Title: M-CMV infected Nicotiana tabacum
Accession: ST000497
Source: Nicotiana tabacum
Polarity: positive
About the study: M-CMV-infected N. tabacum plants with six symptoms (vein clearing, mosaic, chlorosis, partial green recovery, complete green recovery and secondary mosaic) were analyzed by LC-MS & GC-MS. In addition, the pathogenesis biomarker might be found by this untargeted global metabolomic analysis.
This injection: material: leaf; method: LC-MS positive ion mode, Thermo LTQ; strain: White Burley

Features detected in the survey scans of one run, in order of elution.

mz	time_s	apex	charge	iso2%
489.4	302	1.3e4	-	-
563.7	302	1.2e4	-	-
880.4	302	1.2e4	-	-
734.7	302	1.2e4	-	-
352.3	303	4.3e4	-	-
812.6	303	2.9e4	-	-
969.8	303	2.3e4	1	-
389.4	303	2.2e4	-	-
425.2	303	2.1e4	1	-
360.4	303	2.1e4	-	-
462.6	303	1.6e4	-	-
496.7	303	1.5e4	-	-
706.6	303	1.2e4	-	-
411.4	303	1.2e4	-	-
327.5	303	4.5e4	-	-
298.4	303	4.1e4	-	-
418.5	303	3.1e4	-	-
977.9	303	2.4e4	-	-
550.4	303	2.2e4	-	-
711.7	303	1.7e4	-	-
384.4	303	1.7e4	-	-
383.5	303	1.6e4	-	-
873.5	303	1.5e4	-	-
477.6	303	1.5e4	-	-
336.3	303	1.5e4	-	-
830.7	303	1.4e4	-	-
795.9	303	1.4e4	-	-
412.4	303	1.4e4	-	-
759.7	303	1.2e4	-	-
682.7	303	1.2e4	-	-
854.7	303	1.2e4	-	-
859.8	303	1.1e4	-	-
642.8	303	1.1e4	-	-
643.6	304	5.9e4	-	-
329.4	304	5.0e4	-	-
583.6	304	3.6e4	-	-
797.5	304	2.5e4	-	-
493.6	304	2.4e4	1	-
298.5	304	2.3e4	-	-
447.3	304	1.8e4	-	-
482.6	304	1.7e4	-	-
823.6	304	1.6e4	-	-
824.6	304	1.6e4	-	-
237.2	304	1.5e4	-	-
994.3	304	1.5e4	-	-
847.9	304	1.5e4	1	-
293.4	304	1.4e4	-	-
616.5	304	1.3e4	-	-
516.6	304	1.2e4	-	-
396.5	304	1.2e4	-	-
833.6	304	1.1e4	-	-
539.8	304	1.1e4	-	-
935.1	304	1.1e4	-	-
864.7	304	1.1e4	-	-
623.5	304	1.1e4	-	-
300.4	304	4.5e4	-	-
644.5	304	4.3e4	-	-
257.3	304	4.0e4	-	-
437.4	304	3.4e4	-	-
321.4	304	3.3e4	-	-
400.5	304	2.8e4	-	-
322.3	304	2.7e4	-	-
324.4	304	2.3e4	-	-
323.4	304	2.1e4	-	-
433.3	304	1.8e4	-	-
466.4	304	1.4e4	-	-
861.7	304	1.3e4	-	-
444.5	304	1.3e4	-	-
601.5	304	1.2e4	-	-
549.5	304	1.1e4	-	-
603.5	304	5.5e4	1	-
840.6	304	2.1e4	-	-
713.6	304	2.0e4	-	-
432.4	304	1.7e4	-	-
862.8	304	1.7e4	-	-
457.7	304	1.5e4	-	-
428.7	304	1.5e4	-	-
481.5	304	1.4e4	-	-
591.5	304	1.3e4	-	-
668.8	304	1.3e4	-	-
414.4	304	1.2e4	-	-
480.5	304	1.2e4	-	-
695.6	304	1.2e4	-	-
459.6	304	1.2e4	-	-
667.5	304	1.2e4	-	-
588.7	304	1.1e4	-	-
256.2	304	1.1e4	-	-
941.9	304	1.1e4	-	-
534.3	304	1.1e4	-	-
366.4	305	1.5e4	-	-
889.7	305	1.3e4	-	-
912.9	305	1.1e4	-	-
659.5	305	3.8e4	1	-
699.3	305	3.2e4	-	-
909.0	305	2.9e4	-	-
689.4	305	2.2e4	-	-
767.9	305	2.0e4	1	-
906.9	305	1.8e4	-	-
371.4	305	1.6e4	-	-
429.4	305	1.5e4	-	-
